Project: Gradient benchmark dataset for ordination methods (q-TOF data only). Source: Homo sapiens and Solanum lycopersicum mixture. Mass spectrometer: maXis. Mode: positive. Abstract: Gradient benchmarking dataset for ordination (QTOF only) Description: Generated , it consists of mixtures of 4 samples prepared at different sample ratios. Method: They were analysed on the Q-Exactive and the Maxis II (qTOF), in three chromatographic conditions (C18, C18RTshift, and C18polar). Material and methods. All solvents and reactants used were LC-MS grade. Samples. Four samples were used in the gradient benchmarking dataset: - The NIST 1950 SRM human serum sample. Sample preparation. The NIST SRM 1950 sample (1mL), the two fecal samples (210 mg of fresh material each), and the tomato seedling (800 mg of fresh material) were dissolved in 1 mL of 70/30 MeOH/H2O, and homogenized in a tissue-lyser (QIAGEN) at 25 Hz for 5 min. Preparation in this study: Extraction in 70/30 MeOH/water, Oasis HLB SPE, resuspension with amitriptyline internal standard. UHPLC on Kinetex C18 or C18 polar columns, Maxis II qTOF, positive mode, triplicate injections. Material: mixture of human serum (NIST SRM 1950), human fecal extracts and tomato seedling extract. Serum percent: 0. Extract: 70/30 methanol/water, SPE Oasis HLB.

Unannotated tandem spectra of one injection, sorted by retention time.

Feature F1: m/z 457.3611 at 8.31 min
[95.082:52] / [107.081:83] / [109.101:72] / [119.086:68] / [121.100:120] / [122.104:32] / [133.100:42] / [135.113:121] / [147.118:73] / [149.131:45] / [153.089:43] / [159.116:61] / [161.134:46] / [163.075:35] / [163.146:87] / [165.091:42] / [175.151:30] / [177.164:58] / [187.150:58] / [189.163:342] / [190.164:47] / [191.180:656] / [192.182:97] / [201.163:30] / [203.178:999] / [204.181:121] / [205.196:85] / [217.195:79] / [231.208:80] / [235.168:42] / [249.185:99]

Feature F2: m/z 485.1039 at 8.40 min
[97.991:202] / [99.988:230] / [119.088:215] / [123.117:225] / [149.091:258] / [149.132:278] / [157.072:235] / [165.090:359] / [187.039:261] / [209.031:235] / [209.054:215] / [223.072:481] / [225.042:999] / [226.038:303] / [227.041:349] / [228.046:407] / [277.214:222] / [282.051:200] / [286.018:266] / [299.069:369] / [301.057:498] / [321.267:195] / [322.280:235] / [469.326:308] / [482.372:202] / [483.210:195]

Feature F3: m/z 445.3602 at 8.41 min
[137.095:64] / [165.090:999] / [166.094:107] / [177.090:50] / [189.090:46] / [203.107:157]

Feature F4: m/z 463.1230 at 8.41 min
[109.100:32] / [135.077:41] / [149.092:33] / [165.091:252] / [166.094:77] / [167.055:68] / [191.069:34] / [191.109:44] / [203.107:274] / [204.111:44] / [205.118:38] / [207.035:97] / [223.063:371] / [224.066:79] / [225.043:999] / [226.045:214] / [227.034:87] / [229.123:31] / [233.116:35] / [266.999:38] / [281.051:119] / [282.051:46] / [283.031:105] / [285.012:119] / [299.061:911] / [300.063:282] / [301.060:116] / [355.069:62] / [444.368:30]

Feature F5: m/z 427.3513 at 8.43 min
[109.097:42] / [123.115:34] / [135.118:30] / [137.097:71] / [149.096:117] / [150.101:45] / [151.076:58] / [152.077:45] / [165.090:940] / [166.094:64] / [176.081:39] / [177.091:129] / [179.107:50] / [189.091:347] / [189.132:55] / [190.090:35] / [191.106:136] / [203.106:999] / [203.144:39] / [204.108:75] / [205.124:100] / [217.121:148] / [229.120:36] / [231.140:108] / [245.155:51] / [427.353:98]

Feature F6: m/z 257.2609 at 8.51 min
[88.071:325] / [102.090:999] / [107.085:259] / [116.109:426] / [116.975:340] / [130.121:604] / [135.116:346] / [144.136:285] / [156.087:279] / [168.983:308] / [172.149:236] / [189.035:282] / [195.169:236] / [200.203:256] / [212.245:239]

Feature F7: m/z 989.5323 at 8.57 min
[148.048:47] / [327.155:45] / [335.258:45] / [519.294:69] / [681.332:102] / [827.520:80] / [861.333:45] / [989.545:999]

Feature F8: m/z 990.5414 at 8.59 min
[127.035:107] / [165.091:181] / [269.060:95] / [293.200:133] / [365.952:92] / [571.254:97] / [620.812:96] / [681.345:120] / [682.331:125] / [732.215:97] / [990.548:999]

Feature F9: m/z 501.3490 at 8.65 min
[119.086:78] / [133.099:84] / [135.116:67] / [137.061:105] / [149.095:54] / [197.077:54] / [254.193:75] / [311.190:70] / [397.290:62] / [463.312:117] / [498.354:74] / [499.300:72] / [499.372:202] / [501.356:999]

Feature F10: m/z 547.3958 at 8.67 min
[293.179:121] / [294.175:31] / [311.189:999] / [312.190:142] / [329.200:500] / [330.203:59]

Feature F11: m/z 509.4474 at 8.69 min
[97.066:74] / [97.100:128] / [107.087:144] / [109.099:146] / [111.081:79] / [111.116:61] / [121.101:254] / [123.045:61] / [123.117:64] / [126.100:59] / [135.115:471] / [136.120:112] / [137.129:56] / [139.110:308] / [142.025:152] / [149.133:250] / [150.136:56] / [153.127:118] / [163.151:54] / [167.143:119] / [177.161:136] / [181.164:57] / [201.169:58] / [219.209:650] / [220.216:98] / [237.180:53] / [237.221:999] / [238.228:88] / [256.262:455] / [257.271:53] / [283.262:228] / [321.149:64] / [339.157:57] / [473.430:161] / [475.241:100] / [507.353:90]

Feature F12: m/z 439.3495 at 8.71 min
[95.085:84] / [105.069:51] / [107.085:114] / [109.099:107] / [119.084:141] / [121.100:171] / [123.114:54] / [133.100:147] / [135.116:171] / [137.132:63] / [147.115:159] / [149.132:146] / [153.090:58] / [159.116:47] / [161.131:89] / [163.147:116] / [165.092:53] / [175.147:84] / [177.163:97] / [179.105:35] / [187.148:57] / [189.163:481] / [190.166:70] / [191.179:526] / [192.182:99] / [201.164:194] / [203.179:999] / [204.182:159] / [205.194:176] / [215.182:68] / [217.194:88] / [231.208:47] / [247.172:51] / [249.186:67] / [277.214:83] / [439.355:56]

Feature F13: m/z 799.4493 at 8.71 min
[166.125:23] / [243.091:23] / [267.115:31] / [294.072:23] / [294.195:23] / [304.257:34] / [305.175:50] / [307.230:36] / [311.186:153] / [312.191:28] / [325.156:36] / [329.196:109] / [330.206:38] / [331.187:55] / [337.213:23] / [440.287:85] / [471.341:33] / [491.256:282] / [492.264:62] / [493.274:24] / [519.285:56] / [520.283:30] / [523.249:122] / [531.297:23] / [549.270:89] / [550.237:24] / [703.390:38] / [797.449:23] / [799.458:999]

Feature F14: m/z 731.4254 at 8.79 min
[149.132:24] / [184.073:146] / [209.082:40] / [235.140:28] / [237.138:30] / [246.008:24] / [256.121:24] / [335.247:30] / [357.157:26] / [453.212:203] / [454.218:45] / [505.380:29] / [519.294:136] / [520.292:47] / [728.483:27] / [731.436:999]

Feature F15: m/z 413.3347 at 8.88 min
[95.083:71] / [109.104:133] / [119.085:120] / [120.079:71] / [121.102:87] / [123.074:56] / [135.077:67] / [137.057:58] / [142.078:70] / [151.075:999] / [152.078:272] / [165.091:215] / [174.096:64] / [175.079:71] / [177.093:248] / [179.068:85] / [179.096:63] / [181.095:56] / [189.088:190] / [191.106:391] / [192.108:55] / [193.086:65] / [203.106:117] / [205.119:172] / [209.087:117] / [219.143:60] / [231.135:102] / [249.109:76] / [275.049:55] / [281.104:69] / [311.196:61] / [313.198:61] / [331.215:345] / [332.214:67] / [413.329:99]

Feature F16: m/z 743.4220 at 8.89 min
[93.067:38] / [127.035:57] / [137.066:44] / [145.050:56] / [145.102:39] / [149.132:58] / [163.113:45] / [173.132:81] / [175.147:41] / [189.125:53] / [207.140:105] / [239.177:41] / [243.088:74] / [247.132:150] / [249.189:40] / [257.078:40] / [281.177:44] / [294.120:45] / [295.170:48] / [299.115:61] / [335.250:59] / [410.217:47] / [465.209:533] / [466.211:189] / [497.312:97] / [501.294:37] / [519.296:999] / [520.297:336] / [521.277:44] / [581.381:50] / [741.419:37]

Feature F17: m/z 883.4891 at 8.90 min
[195.135:511] / [329.160:773] / [331.197:443] / [400.753:402] / [421.326:470] / [437.177:384] / [451.204:384] / [501.361:605] / [627.266:999] / [659.352:682] / [721.456:542] / [743.429:759]

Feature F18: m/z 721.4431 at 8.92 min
[91.054:34] / [93.068:85] / [95.082:31] / [105.069:67] / [107.086:50] / [109.060:60] / [109.099:49] / [133.101:34] / [145.100:69] / [147.115:170] / [149.131:53] / [161.098:49] / [161.132:118] / [171.115:190] / [172.121:55] / [173.135:31] / [189.127:71] / [207.138:323] / [208.139:74] / [261.222:95] / [262.224:42] / [281.175:500] / [282.180:81] / [283.188:34] / [335.257:999] / [336.260:195] / [541.389:657] / [542.389:250] / [543.403:34]

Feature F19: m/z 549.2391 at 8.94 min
[107.082:573] / [123.035:332] / [142.025:324] / [236.156:364] / [247.135:328] / [265.182:344] / [281.107:549] / [286.797:315] / [299.118:348] / [309.135:315] / [311.192:483] / [329.205:360] / [461.192:356] / [462.234:385] / [490.253:455] / [491.236:573] / [494.004:332] / [521.254:999] / [522.249:528] / [523.258:364] / [531.249:344] / [547.391:664]

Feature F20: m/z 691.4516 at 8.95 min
[121.058:25] / [125.088:28] / [149.129:45] / [184.072:593] / [185.133:37] / [193.080:26] / [196.130:40] / [201.164:34] / [209.074:34] / [221.147:30] / [269.177:45] / [283.089:27] / [299.258:28] / [345.143:33] / [632.250:30] / [633.459:42] / [639.341:30] / [689.469:28] / [691.460:999]

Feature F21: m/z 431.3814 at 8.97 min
[149.096:999] / [150.098:105] / [175.108:46] / [189.127:466] / [190.128:57] / [203.143:52]

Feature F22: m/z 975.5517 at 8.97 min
[135.118:29] / [208.088:31] / [392.248:38] / [549.251:63] / [597.273:33] / [681.340:40] / [682.347:48] / [697.345:30] / [973.573:35] / [975.559:999]

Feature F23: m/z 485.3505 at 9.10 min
[209.079:94] / [267.110:51] / [321.276:999] / [322.280:295] / [333.266:44] / [443.258:48] / [482.344:54] / [483.336:64] / [483.375:133]

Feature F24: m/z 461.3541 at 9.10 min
[109.101:58] / [149.095:107] / [163.109:53] / [164.082:124] / [165.090:999] / [166.094:133] / [189.093:32] / [191.104:74] / [202.132:38] / [203.103:43] / [205.122:114] / [206.127:35] / [219.136:32] / [231.134:37] / [444.359:115] / [445.362:37]

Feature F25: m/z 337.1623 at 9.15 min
[131.000:451] / [140.983:505] / [142.979:233] / [143.000:333] / [144.993:159] / [151.004:196] / [153.019:200] / [154.997:183] / [157.013:360] / [159.009:174] / [161.012:251] / [163.002:155] / [164.998:170] / [166.996:264] / [167.037:165] / [168.989:167] / [169.016:553] / [170.994:324] / [171.032:196] / [173.028:166] / [174.990:512] / [175.023:162] / [176.986:230] / [177.019:146] / [183.031:219] / [185.010:516] / [186.999:161] / [189.005:999] / [191.000:217] / [197.007:131] / [199.028:294] / [201.006:156] / [203.021:273] / [205.014:155] / [211.022:147] / [215.020:156]

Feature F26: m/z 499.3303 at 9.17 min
[85.063:33] / [95.082:46] / [149.129:47] / [159.114:43] / [163.073:40] / [177.165:57] / [203.183:33] / [327.139:33] / [335.192:33] / [346.149:43] / [395.256:33] / [481.325:54] / [484.339:42] / [497.246:72] / [497.330:79] / [497.410:37] / [499.337:999]

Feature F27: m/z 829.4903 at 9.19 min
[119.083:177] / [197.080:196] / [261.218:241] / [333.210:573] / [357.284:163] / [367.174:228] / [499.342:349] / [519.294:999] / [520.297:308] / [551.291:403] / [552.283:222] / [663.374:357] / [731.433:151] / [743.434:298] / [827.481:451] / [827.544:442]

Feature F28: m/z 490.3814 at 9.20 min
[106.071:29] / [122.101:39] / [148.994:35] / [161.132:46] / [168.098:31] / [173.134:30] / [178.081:34] / [180.097:34] / [186.949:41] / [192.043:31] / [206.082:117] / [224.100:54] / [400.338:33] / [400.363:48] / [428.343:42] / [429.326:29] / [439.833:29] / [446.368:48] / [454.303:29] / [490.388:999]

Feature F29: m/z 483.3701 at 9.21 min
[98.063:200] / [123.040:248] / [157.107:200] / [223.097:350] / [225.158:193] / [321.271:601] / [481.364:999]

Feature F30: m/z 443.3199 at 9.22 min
[109.101:57] / [118.065:35] / [121.101:72] / [132.084:39] / [133.101:50] / [135.112:34] / [146.061:72] / [147.119:44] / [149.096:999] / [150.100:178] / [159.091:141] / [161.132:44] / [163.146:44] / [165.090:171] / [177.168:31] / [187.144:60] / [188.071:435] / [189.076:34] / [189.127:46] / [231.212:34] / [285.254:34] / [339.222:116] / [357.231:56]

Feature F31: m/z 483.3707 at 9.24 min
[163.147:67] / [170.071:68] / [199.071:57] / [321.275:114] / [335.241:66] / [399.332:80] / [451.354:80] / [465.346:54] / [480.353:51] / [481.366:559] / [483.376:999]

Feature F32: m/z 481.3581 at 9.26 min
[121.061:51] / [165.093:55] / [167.093:59] / [173.129:75] / [179.072:94] / [189.004:48] / [195.101:57] / [215.178:75] / [226.104:47] / [246.907:43] / [399.340:56] / [451.356:240] / [452.347:90] / [463.349:47] / [479.310:43] / [479.352:46] / [481.363:999]

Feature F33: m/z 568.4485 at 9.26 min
[95.086:48] / [101.024:43] / [102.079:65] / [104.108:43] / [109.100:86] / [121.100:74] / [123.041:57] / [123.115:117] / [138.099:45] / [145.101:67] / [159.114:81] / [169.095:42] / [171.118:81] / [173.109:40] / [183.092:52] / [184.072:67] / [193.004:40] / [199.153:41] / [207.101:48] / [209.079:44] / [213.172:41] / [223.145:66] / [255.126:40] / [267.125:47] / [275.210:43] / [284.187:48] / [284.290:98] / [311.296:449] / [312.299:139] / [312.343:40] / [325.197:52] / [328.320:44] / [368.351:999] / [369.359:307] / [370.352:64] / [394.366:61]

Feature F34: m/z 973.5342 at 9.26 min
[681.339:58] / [682.348:66] / [695.330:49] / [969.573:77] / [970.574:106] / [971.584:67] / [973.549:999]

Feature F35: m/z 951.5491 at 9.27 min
[97.028:31] / [121.103:55] / [133.105:36] / [137.054:38] / [147.084:36] / [147.112:37] / [149.095:32] / [150.084:37] / [157.093:31] / [159.116:39] / [173.125:38] / [187.145:31] / [201.163:63] / [203.143:48] / [204.081:50] / [219.174:958] / [220.175:245] / [239.177:31] / [247.211:34] / [257.191:55] / [261.217:47] / [275.202:328] / [276.205:55] / [313.276:32] / [335.257:999] / [336.257:297] / [337.265:31] / [349.237:285] / [350.236:84] / [507.404:30] / [609.450:717] / [610.452:247] / [611.462:77]

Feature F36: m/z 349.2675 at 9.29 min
[109.065:68] / [119.084:32] / [123.079:82] / [124.083:32] / [179.143:999] / [180.145:196] / [193.157:30]

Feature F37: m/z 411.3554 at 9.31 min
[95.085:286] / [105.070:185] / [107.082:312] / [109.099:748] / [119.083:388] / [121.099:388] / [123.118:148] / [133.099:723] / [135.117:431] / [145.099:192] / [147.116:528] / [149.132:430] / [159.114:338] / [161.132:714] / [163.147:316] / [173.133:418] / [175.147:812] / [177.162:344] / [187.147:417] / [189.162:489] / [191.180:700] / [193.162:138] / [201.164:514] / [203.178:999] / [207.174:165] / [213.160:145] / [215.180:424] / [217.192:264] / [229.196:221] / [243.210:284] / [257.224:286] / [271.243:132] / [283.241:136] / [298.272:134] / [393.354:201] / [411.361:283]

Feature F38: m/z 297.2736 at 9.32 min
[79.051:90] / [81.067:187] / [91.052:132] / [93.068:873] / [94.071:100] / [95.084:669] / [96.090:69] / [97.063:390] / [97.098:280] / [98.064:98] / [105.070:139] / [107.084:957] / [108.087:106] / [109.100:347] / [111.080:261] / [111.113:92] / [121.100:930] / [122.103:115] / [123.114:62] / [125.093:91] / [135.115:999] / [136.120:127] / [139.110:211] / [149.131:637] / [150.138:84] / [151.148:67] / [153.124:91] / [163.147:286] / [177.166:168] / [191.180:159] / [195.175:76] / [205.192:131] / [209.192:61] / [247.240:266] / [248.243:83] / [265.251:180]

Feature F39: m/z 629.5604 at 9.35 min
[97.099:35] / [107.084:35] / [109.100:62] / [111.077:35] / [111.115:65] / [121.101:76] / [123.117:46] / [125.097:38] / [125.132:33] / [129.089:32] / [135.116:199] / [137.132:46] / [139.111:96] / [149.132:177] / [151.148:44] / [153.127:73] / [163.148:105] / [165.161:49] / [167.141:59] / [171.136:36] / [177.163:88] / [181.159:59] / [185.153:42] / [191.179:93] / [199.170:41] / [205.195:41] / [209.189:50] / [213.185:40] / [227.200:33] / [241.214:32] / [247.242:878] / [248.244:139] / [265.252:896] / [266.255:182] / [297.279:999] / [298.282:176]

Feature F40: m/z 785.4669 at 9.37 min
[95.088:58] / [97.028:56] / [121.086:76] / [123.038:66] / [123.126:55] / [131.087:139] / [135.112:71] / [137.092:66] / [184.074:741] / [213.049:83] / [275.196:57] / [288.069:69] / [307.233:75] / [317.214:119] / [323.144:62] / [333.155:58] / [335.252:114] / [338.270:60] / [355.140:56] / [371.253:66] / [403.281:257] / [404.278:83] / [470.325:91] / [473.158:56] / [491.175:60] / [491.263:999] / [492.267:282] / [507.255:164] / [508.275:64] / [520.296:66] / [535.291:376] / [536.289:131] / [623.426:83] / [681.533:59] / [782.571:58] / [783.591:55]
